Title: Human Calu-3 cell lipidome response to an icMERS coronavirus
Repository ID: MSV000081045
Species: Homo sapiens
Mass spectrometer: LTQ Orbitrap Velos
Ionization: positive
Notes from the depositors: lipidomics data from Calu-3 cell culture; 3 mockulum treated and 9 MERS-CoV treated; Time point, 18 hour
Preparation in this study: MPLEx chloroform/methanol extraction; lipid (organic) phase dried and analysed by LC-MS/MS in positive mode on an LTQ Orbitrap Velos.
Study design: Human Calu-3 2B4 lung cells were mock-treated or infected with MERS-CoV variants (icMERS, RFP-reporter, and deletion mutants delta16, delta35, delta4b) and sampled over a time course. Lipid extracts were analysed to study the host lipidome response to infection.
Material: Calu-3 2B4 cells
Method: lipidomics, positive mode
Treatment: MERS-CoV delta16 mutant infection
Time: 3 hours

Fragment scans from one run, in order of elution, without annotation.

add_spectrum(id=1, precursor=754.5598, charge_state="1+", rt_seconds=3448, peaks=[
    (364.2373,74),
    (365.2610,100),
    (366.2572,46),
    (389.3044,19),
    (390.2932,52),
    (391.3069,39),
    (613.5922,38),
    (695.5247,37),
    (711.5275,64),
    (736.6478,43)
])

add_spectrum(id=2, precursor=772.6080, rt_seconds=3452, peaks=[
    (184.0188,100),
    (184.9787,17),
    (185.9576,3),
    (504.4360,4),
    (505.4236,6),
    (506.4529,3),
    (711.6329,5),
    (712.6106,21),
    (713.5931,4),
    (729.5783,4)
])

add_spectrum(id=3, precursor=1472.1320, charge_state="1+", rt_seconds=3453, peaks=[
    (721.7789,55),
    (724.7877,72),
    (725.6840,49),
    (740.6810,62),
    (747.8161,66),
    (748.7908,42),
    (750.2969,45),
    (751.7936,76),
    (796.7277,100),
    (932.8118,57)
])

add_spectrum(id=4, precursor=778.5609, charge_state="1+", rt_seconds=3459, peaks=[
    (385.3130,24),
    (386.3205,35),
    (387.3394,16),
    (389.3674,26),
    (390.3340,64),
    (392.3654,91),
    (393.3416,100),
    (394.3369,34),
    (759.6516,28),
    (760.6708,34)
])

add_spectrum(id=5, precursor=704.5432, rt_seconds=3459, peaks=[
    (184.0728,20),
    (313.2728,6),
    (314.2763,10),
    (315.2794,5),
    (339.2887,58),
    (340.2921,100),
    (341.2946,62),
    (364.2604,10),
    (365.2633,16),
    (366.2662,9)
])

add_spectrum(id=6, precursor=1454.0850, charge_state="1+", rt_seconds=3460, peaks=[
    (364.2459,27),
    (389.3050,16),
    (561.5665,5),
    (611.5706,9),
    (702.5858,30),
    (734.6249,4),
    (752.5652,100),
    (924.7634,13),
    (974.8546,12)
])

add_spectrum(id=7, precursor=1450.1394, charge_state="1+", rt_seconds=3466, peaks=[
    (746.6449,69),
    (747.6909,100),
    (748.6436,65)
])

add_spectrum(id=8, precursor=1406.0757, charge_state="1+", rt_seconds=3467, peaks=[
    (339.3204,14),
    (364.3089,36),
    (365.3007,22),
    (562.6383,13),
    (702.6390,60),
    (703.6713,100),
    (704.6694,52),
    (924.9082,11),
    (925.9471,24),
    (926.8832,27)
])

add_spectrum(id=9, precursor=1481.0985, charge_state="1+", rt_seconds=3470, peaks=[
    (720.7285,39),
    (721.6633,37),
    (734.6587,80),
    (735.6490,46),
    (746.7368,86),
    (747.6943,100),
    (748.6920,31),
    (749.7941,21),
    (761.6545,43),
    (917.7125,22)
])

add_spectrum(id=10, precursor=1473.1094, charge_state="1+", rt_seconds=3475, peaks=[
    (364.2508,32),
    (629.7217,98),
    (630.6469,71),
    (631.7545,60),
    (702.6774,27),
    (746.6998,49),
    (770.6030,100),
    (771.7491,99),
    (772.7692,62),
    (994.8406,30)
])

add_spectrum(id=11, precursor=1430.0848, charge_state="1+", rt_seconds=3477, peaks=[
    (339.2801,18),
    (364.2540,18),
    (390.2979,36),
    (462.4310,4),
    (561.5906,9),
    (587.5931,14),
    (702.5806,61),
    (710.6245,5),
    (728.5760,100),
    (950.8302,43)
])

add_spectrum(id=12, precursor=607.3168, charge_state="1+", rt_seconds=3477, peaks=[
    (223.0511,26),
    (224.0546,17),
    (279.1136,92),
    (280.1170,100),
    (281.1194,33),
    (297.1239,17),
    (298.1277,18),
    (344.0885,13),
    (494.1933,11),
    (607.3201,98)
])

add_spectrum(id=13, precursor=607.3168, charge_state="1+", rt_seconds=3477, peaks=[
    (241.0358,37),
    (279.1280,100),
    (280.1115,99),
    (297.1381,34),
    (298.1183,32),
    (336.2142,42),
    (494.2827,67),
    (495.2692,38),
    (550.3234,68),
    (551.3508,46)
])

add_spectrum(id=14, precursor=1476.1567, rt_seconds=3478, peaks=[
    (706.8428,15),
    (724.6886,13),
    (730.5063,22),
    (732.7823,93),
    (744.7687,100),
    (746.7108,82),
    (747.9360,30),
    (748.6431,24),
    (772.7921,29),
    (774.7702,36)
])

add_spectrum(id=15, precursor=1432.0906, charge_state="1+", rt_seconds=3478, peaks=[
    (390.2841,41),
    (391.3039,33),
    (702.6663,38),
    (703.6462,55),
    (704.6076,35),
    (728.6775,71),
    (729.6504,100),
    (730.6400,59),
    (951.9219,42),
    (952.9009,38)
])

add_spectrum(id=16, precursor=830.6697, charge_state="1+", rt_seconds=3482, peaks=[
    (183.9867,51),
    (630.9517,12),
    (631.7147,90),
    (645.6137,76),
    (689.7493,18),
    (770.7778,10),
    (771.5712,100),
    (772.6412,27),
    (812.7972,23),
    (813.6609,9)
])

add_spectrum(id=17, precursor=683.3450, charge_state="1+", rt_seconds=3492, peaks=[
    (291.2637,14),
    (309.3187,100),
    (340.0312,30),
    (537.6835,23),
    (559.6459,12),
    (562.6398,9),
    (563.6290,23),
    (585.6368,14),
    (664.8284,10),
    (666.2533,86)
])

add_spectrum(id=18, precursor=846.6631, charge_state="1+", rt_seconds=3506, peaks=[
    (124.9990,6),
    (146.9813,4),
    (184.0727,100),
    (283.2620,7),
    (309.2772,6)
])

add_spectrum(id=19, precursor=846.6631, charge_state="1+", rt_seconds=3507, peaks=[
    (184.0290,16),
    (283.2162,6),
    (309.2237,6),
    (661.6737,16),
    (663.6033,3),
    (705.6089,6),
    (786.7172,8),
    (787.6119,48),
    (788.6639,100)
])

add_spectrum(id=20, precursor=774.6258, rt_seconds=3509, peaks=[
    (164.0080,7),
    (184.0728,100),
    (185.0764,17),
    (186.0771,6),
    (463.2209,3),
    (633.5197,9),
    (731.4972,20)
])

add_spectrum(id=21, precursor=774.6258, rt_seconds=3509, peaks=[
    (184.0289,66),
    (185.0193,12),
    (414.3101,8),
    (481.3098,4),
    (633.6568,15),
    (651.6475,8),
    (731.6113,100)
])

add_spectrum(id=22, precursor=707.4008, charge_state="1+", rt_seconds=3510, peaks=[
    (184.0400,11),
    (322.0463,35),
    (333.3932,26),
    (351.3909,100),
    (566.7093,3),
    (609.6376,7),
    (688.8973,4),
    (690.3451,52)
])

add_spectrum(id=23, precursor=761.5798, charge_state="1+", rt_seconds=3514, peaks=[
    (184.0010,100),
    (184.9642,9),
    (294.3131,37),
    (295.3004,11),
    (296.3293,4)
])

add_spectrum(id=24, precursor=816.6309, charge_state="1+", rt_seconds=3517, peaks=[
    (184.0252,100),
    (185.0303,28),
    (186.0045,8),
    (757.7290,11),
    (773.6324,9)
])

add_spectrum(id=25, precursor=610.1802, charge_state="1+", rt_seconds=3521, peaks=[
    (147.0658,22),
    (149.0449,46),
    (221.0845,80),
    (266.9991,58),
    (281.0514,57),
    (285.0096,69),
    (299.0616,28),
    (355.0699,100),
    (356.0704,30),
    (400.9845,40)
])

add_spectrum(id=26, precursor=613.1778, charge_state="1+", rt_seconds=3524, peaks=[
    (149.0445,23),
    (221.0839,39),
    (222.0844,28),
    (223.0802,22),
    (281.0502,19),
    (355.0689,48),
    (356.0698,80),
    (357.0669,100),
    (358.0671,94),
    (403.9811,20)
])

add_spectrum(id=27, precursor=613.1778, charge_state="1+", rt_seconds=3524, peaks=[
    (282.0620,4),
    (283.0271,5),
    (355.1098,39),
    (356.1011,76),
    (357.0792,92),
    (358.0812,100),
    (372.2439,5),
    (373.1335,5),
    (374.1080,6),
    (580.1613,14)
])

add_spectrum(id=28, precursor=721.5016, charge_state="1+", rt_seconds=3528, peaks=[
    (184.0018,100),
    (184.9865,21),
    (186.0968,3),
    (364.3310,3),
    (580.7512,3),
    (597.6391,5)
])

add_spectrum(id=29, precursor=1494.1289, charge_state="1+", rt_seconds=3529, peaks=[
    (605.6442,61),
    (606.6706,100),
    (607.6349,46),
    (746.6171,44),
    (747.6888,60),
    (748.6746,36),
    (788.9272,3)
])

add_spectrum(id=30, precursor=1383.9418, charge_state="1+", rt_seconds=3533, peaks=[
    (452.3718,50),
    (637.6107,59),
    (701.9631,59),
    (811.9482,52),
    (1059.1157,67),
    (1072.3893,46),
    (1295.4697,40),
    (1303.3206,56),
    (1325.3840,100),
    (1366.3472,40)
])

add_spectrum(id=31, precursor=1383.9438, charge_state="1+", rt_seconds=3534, peaks=[
    (606.8095,100),
    (757.8043,61),
    (789.7686,90),
    (810.5966,57),
    (814.7173,58),
    (946.0298,94),
    (1012.0397,70),
    (1185.8705,87),
    (1332.1230,79),
    (1366.3621,70)
])

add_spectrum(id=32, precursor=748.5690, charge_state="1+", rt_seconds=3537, peaks=[
    (183.9764,12),
    (605.6277,10),
    (606.6630,14),
    (607.6199,100)
])

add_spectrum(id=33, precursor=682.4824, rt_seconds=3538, peaks=[
    (266.2423,9),
    (297.3433,28),
    (311.3785,13),
    (426.4062,12),
    (557.5709,12),
    (584.6310,11),
    (663.6701,12),
    (664.6740,31),
    (665.5269,100),
    (674.6290,10)
])

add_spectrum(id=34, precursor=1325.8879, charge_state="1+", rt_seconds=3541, peaks=[
    (439.2722,5),
    (495.2888,26),
    (551.3529,24),
    (607.4157,33),
    (663.5111,100)
])

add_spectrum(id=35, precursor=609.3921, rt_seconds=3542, peaks=[
    (440.2063,9),
    (441.2079,9),
    (495.2584,4),
    (496.2679,47),
    (497.2708,100),
    (552.3290,15),
    (553.3330,72),
    (609.3962,14)
])

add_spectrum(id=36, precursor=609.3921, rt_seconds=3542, peaks=[
    (221.0381,5),
    (281.0556,5),
    (355.1064,100),
    (371.1520,5),
    (497.3335,7),
    (552.4348,18),
    (553.4219,70),
    (577.1212,4)
])

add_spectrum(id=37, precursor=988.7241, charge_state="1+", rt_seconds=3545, peaks=[
    (352.1859,14),
    (380.4236,16),
    (646.8115,49),
    (663.5726,14),
    (808.8866,26),
    (810.6159,14),
    (826.8201,22),
    (885.5888,13),
    (970.9012,100),
    (971.7458,29)
])

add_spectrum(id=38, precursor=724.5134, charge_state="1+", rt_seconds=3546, peaks=[
    (361.2675,33),
    (364.2759,100),
    (386.2450,6),
    (577.6913,6),
    (578.6462,4),
    (583.6499,5),
    (599.5720,15),
    (600.6713,23),
    (681.4968,56),
    (706.5849,20)
])

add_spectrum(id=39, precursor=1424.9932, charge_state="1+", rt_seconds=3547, peaks=[
    (678.9612,36),
    (810.7440,100),
    (836.8595,60),
    (1346.0387,34),
    (1365.3099,45),
    (1380.4235,33),
    (1393.1346,25),
    (1406.4010,36),
    (1407.3142,49),
    (1425.0092,27)
])

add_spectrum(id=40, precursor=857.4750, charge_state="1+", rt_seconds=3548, peaks=[
    (116.9675,33),
    (184.0728,83),
    (185.0764,6),
    (195.0356,100),
    (770.4742,4)
])

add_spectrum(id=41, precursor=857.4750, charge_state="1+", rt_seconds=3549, peaks=[
    (184.0163,7),
    (195.0006,100),
    (658.7512,7),
    (672.6792,5),
    (770.5994,5),
    (797.6766,10),
    (798.6490,10),
    (839.9399,5)
])

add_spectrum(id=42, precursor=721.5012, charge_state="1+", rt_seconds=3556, peaks=[
    (184.0168,100),
    (184.9584,11),
    (580.6178,14)
])

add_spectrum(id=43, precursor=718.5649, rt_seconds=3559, peaks=[
    (183.9977,59),
    (339.2973,19),
    (340.3022,28),
    (378.2964,70),
    (379.2851,100),
    (380.2695,47),
    (392.3378,24),
    (393.3262,34),
    (577.5951,74),
    (700.6230,32)
])

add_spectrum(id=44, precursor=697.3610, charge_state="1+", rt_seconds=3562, peaks=[
    (305.3151,19),
    (323.3062,100),
    (340.0283,31),
    (678.8658,3),
    (679.8030,18),
    (680.4184,46)
])

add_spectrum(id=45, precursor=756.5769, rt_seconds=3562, peaks=[
    (146.9813,34),
    (184.0728,32),
    (363.2881,57),
    (364.2916,100),
    (365.2943,67),
    (392.2925,14),
    (393.2944,16),
    (551.5470,18),
    (573.4752,13),
    (697.5147,45)
])

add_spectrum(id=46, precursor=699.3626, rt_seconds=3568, peaks=[
    (305.3052,17),
    (306.3389,11),
    (323.3051,100),
    (324.3342,64),
    (325.3526,49),
    (339.9981,25),
    (341.0423,13),
    (342.0150,23),
    (681.4545,38),
    (682.3656,100)
])

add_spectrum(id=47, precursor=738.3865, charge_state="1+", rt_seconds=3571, peaks=[
    (294.2897,13),
    (295.2912,12),
    (378.2804,8),
    (400.3285,5),
    (414.2404,3),
    (575.5715,3),
    (597.6768,4),
    (615.7025,4),
    (679.4788,4),
    (695.5564,100)
])

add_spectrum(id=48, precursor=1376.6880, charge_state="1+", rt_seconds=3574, peaks=[
    (756.8271,52),
    (766.8010,100),
    (783.7551,40),
    (812.5333,58),
    (820.9192,31),
    (906.8591,75),
    (1013.0605,42),
    (1106.1029,59),
    (1358.1128,46),
    (1359.2794,53)
])

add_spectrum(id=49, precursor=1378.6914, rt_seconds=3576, peaks=[
    (550.2292,56),
    (624.9296,21),
    (767.8691,21),
    (816.7771,22),
    (1012.8960,25),
    (1013.9736,100),
    (1038.9871,30),
    (1187.9944,24),
    (1305.4413,20),
    (1343.3387,39)
])

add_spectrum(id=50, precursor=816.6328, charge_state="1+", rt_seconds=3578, peaks=[
    (184.0005,100),
    (185.0037,25),
    (186.0173,9),
    (693.6025,4),
    (757.5549,12),
    (773.5970,5)
])

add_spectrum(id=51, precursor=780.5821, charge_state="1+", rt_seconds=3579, peaks=[
    (363.4020,26),
    (364.3574,90),
    (390.3763,55),
    (392.3871,61),
    (393.3798,67),
    (394.3691,26),
    (417.4332,51),
    (418.3959,100),
    (639.6967,78),
    (762.7285,47)
])

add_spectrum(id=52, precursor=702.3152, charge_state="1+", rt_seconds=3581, peaks=[
    (266.2831,7),
    (311.2579,3),
    (339.2885,100),
    (364.2601,13),
    (702.3195,33)
])

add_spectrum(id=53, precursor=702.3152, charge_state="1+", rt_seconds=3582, peaks=[
    (266.3164,3),
    (364.3053,100),
    (392.3897,5),
    (684.6527,14)
])

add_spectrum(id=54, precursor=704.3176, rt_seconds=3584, peaks=[
    (184.0637,97),
    (340.4112,22),
    (364.3266,97),
    (365.3159,96),
    (366.3154,46),
    (378.3130,16),
    (392.4308,39),
    (563.7070,100),
    (685.8078,33),
    (686.8237,41)
])

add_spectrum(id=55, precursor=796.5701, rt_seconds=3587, peaks=[
    (184.0729,100),
    (369.3356,16),
    (655.5650,33)
])

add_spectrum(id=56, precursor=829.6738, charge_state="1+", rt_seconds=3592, peaks=[
    (184.0228,100),
    (309.2728,3),
    (630.7078,10),
    (644.6875,3),
    (770.6917,4),
    (786.7090,7),
    (811.8111,38)
])

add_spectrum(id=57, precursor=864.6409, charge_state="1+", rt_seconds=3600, peaks=[
    (183.9545,100),
    (657.6533,5),
    (679.6083,40),
    (681.7715,9),
    (777.6857,9),
    (782.6008,47),
    (804.6454,10),
    (805.6912,50),
    (806.6974,6),
    (846.6660,6)
])

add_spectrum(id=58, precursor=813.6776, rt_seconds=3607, peaks=[
    (183.9939,100),
    (207.9117,7),
    (606.6870,6),
    (628.6445,37),
    (715.6275,7),
    (726.6971,7),
    (753.6193,28),
    (754.6258,10),
    (771.6208,9),
    (795.7544,7)
])

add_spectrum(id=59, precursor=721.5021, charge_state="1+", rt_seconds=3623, peaks=[
    (184.0020,100),
    (184.9833,18),
    (359.3548,8),
    (364.3685,17),
    (581.6534,6),
    (623.6771,6),
    (624.7457,5),
    (663.5925,4),
    (704.6901,15),
    (705.5672,11)
])

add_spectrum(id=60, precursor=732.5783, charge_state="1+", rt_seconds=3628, peaks=[
    (364.3072,74),
    (365.2935,100),
    (366.2654,52),
    (367.3103,19),
    (368.3297,34),
    (369.3344,23),
    (392.3436,48),
    (393.3085,73),
    (394.2808,43),
    (714.6152,52)
])
